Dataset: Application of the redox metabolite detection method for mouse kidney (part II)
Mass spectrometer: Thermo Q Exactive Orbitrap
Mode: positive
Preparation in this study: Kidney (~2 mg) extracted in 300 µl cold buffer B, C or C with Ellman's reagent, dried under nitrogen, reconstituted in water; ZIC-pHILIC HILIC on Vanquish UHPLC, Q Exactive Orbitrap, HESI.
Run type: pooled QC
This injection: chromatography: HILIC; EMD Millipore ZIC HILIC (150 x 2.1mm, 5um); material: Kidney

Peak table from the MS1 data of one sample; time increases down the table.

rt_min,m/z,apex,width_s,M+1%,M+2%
10.40,261.242,4.5e4,41,-,-
10.40,250.188,3.9e4,9,-,-
10.40,116.002,3.8e4,13,-,-
10.40,167.107,3.8e4,13,-,-
10.44,283.140,2.8e5,15,-,-
10.44,235.092,2.1e5,22,-,-
10.44,250.051,1.5e5,22,-,-
10.44,129.139,1.3e5,26,-,-
10.44,275.171,1.2e5,13,-,-
10.44,162.929,8.6e4,15,-,-
10.44,203.223,7.0e4,17,-,-
10.44,214.032,6.2e4,26,-,-
10.44,291.155,6.0e4,13,-,-
10.44,141.051,5.0e4,43,-,-
10.44,286.159,4.9e4,13,-,-
10.44,284.995,4.2e4,9,-,-
10.44,409.183,4.0e4,13,-,-
10.44,120.089,3.7e4,17,-,-
10.44,131.162,3.5e4,9,-,-
10.47,490.074,2.9e5,11,-,-
10.47,512.056,1.8e5,11,-,-
10.47,207.972,1.1e5,9,-,-
10.47,337.160,1.1e5,17,-,-
10.47,257.124,1.0e5,11,-,-
10.47,436.142,9.2e4,13,-,-
10.47,271.140,8.5e4,17,-,-
10.47,253.008,7.8e4,20,-,-
10.47,293.084,4.9e4,9,-,-
10.47,268.190,4.4e4,22,-,-
10.47,231.026,4.2e4,15,-,-
10.47,306.061,4.0e4,9,-,-
10.47,222.112,3.4e4,11,-,-
10.51,185.990,4.2e5,17,-,-
10.51,262.150,2.3e5,11,-,-
10.51,277.139,2.2e5,15,-,-
10.51,309.165,1.5e5,13,-,-
10.51,431.166,1.4e5,15,-,-
10.51,241.985,1.2e5,13,-,-
10.51,220.999,1.0e5,13,-,-
10.51,300.095,9.1e4,9,-,-
10.51,427.219,8.9e4,9,-,-
10.51,234.144,8.4e4,13,-,-
10.51,383.105,8.3e4,11,-,-
10.51,422.224,8.2e4,9,-,-
10.51,219.966,6.9e4,9,-,-
10.51,353.207,6.5e4,13,-,-
10.51,176.164,6.3e4,20,-,-
10.51,204.134,6.2e4,9,-,-
10.51,302.171,5.3e4,9,-,-
10.51,154.086,4.7e4,41,-,-
10.51,201.964,4.7e4,15,-,-
10.51,247.166,4.6e4,22,-,-
10.51,178.035,4.5e4,35,-,-
10.51,295.165,4.0e4,11,-,-
10.51,357.283,3.7e4,15,-,-
10.51,117.102,3.6e4,20,-,-
10.51,295.101,3.5e4,9,-,-
10.51,611.184,3.4e4,17,-,-
10.55,286.176,2.3e5,15,-,-
10.55,424.064,2.1e5,11,-,-
10.55,446.046,1.8e5,13,-,-
10.55,120.966,1.5e5,20,-,-
10.55,343.012,1.2e5,11,-,-
10.55,278.098,1.1e5,15,-,-
10.55,349.135,1.1e5,11,-,-
10.55,352.114,9.3e4,20,-,-
10.55,347.229,8.1e4,13,-,-
10.55,305.949,7.9e4,15,-,-
10.55,468.029,7.6e4,11,-,-
10.55,290.171,5.2e4,26,-,-
10.55,101.060,3.7e4,17,-,-
10.55,465.377,3.6e4,15,-,-
10.58,261.155,3.5e5,15,12,-
10.58,283.967,3.0e5,17,-,-
10.58,284.079,2.9e5,15,17,-
10.58,220.003,2.9e5,15,-,-
10.58,262.103,2.0e5,13,-,-
10.58,444.960,1.4e5,11,-,-
10.58,271.105,1.2e5,17,-,-
10.58,424.986,1.1e5,11,-,-
10.58,221.077,9.2e4,11,-,-
10.58,179.982,8.5e4,15,-,-
10.58,325.160,8.0e4,20,-,-
10.58,422.978,6.1e4,11,-,-
10.58,516.946,4.3e4,9,-,-
10.58,145.985,3.6e4,13,-,-
10.62,401.918,8.5e4,13,-,-
10.62,253.118,8.0e4,15,-,-
10.62,384.150,8.0e4,11,-,-
10.62,253.103,7.2e4,24,-,-
10.62,195.968,7.0e4,22,-,-
10.62,402.056,6.7e4,9,-,-
10.62,375.927,6.4e4,11,-,-
10.62,248.087,5.7e4,24,-,-
10.62,159.149,5.3e4,52,-,-
10.62,501.903,5.0e4,9,-,-
10.62,250.086,4.0e4,30,-,-
10.62,319.124,3.9e4,11,-,-
10.62,160.120,3.9e4,22,-,-
10.62,564.919,3.4e4,9,-,-
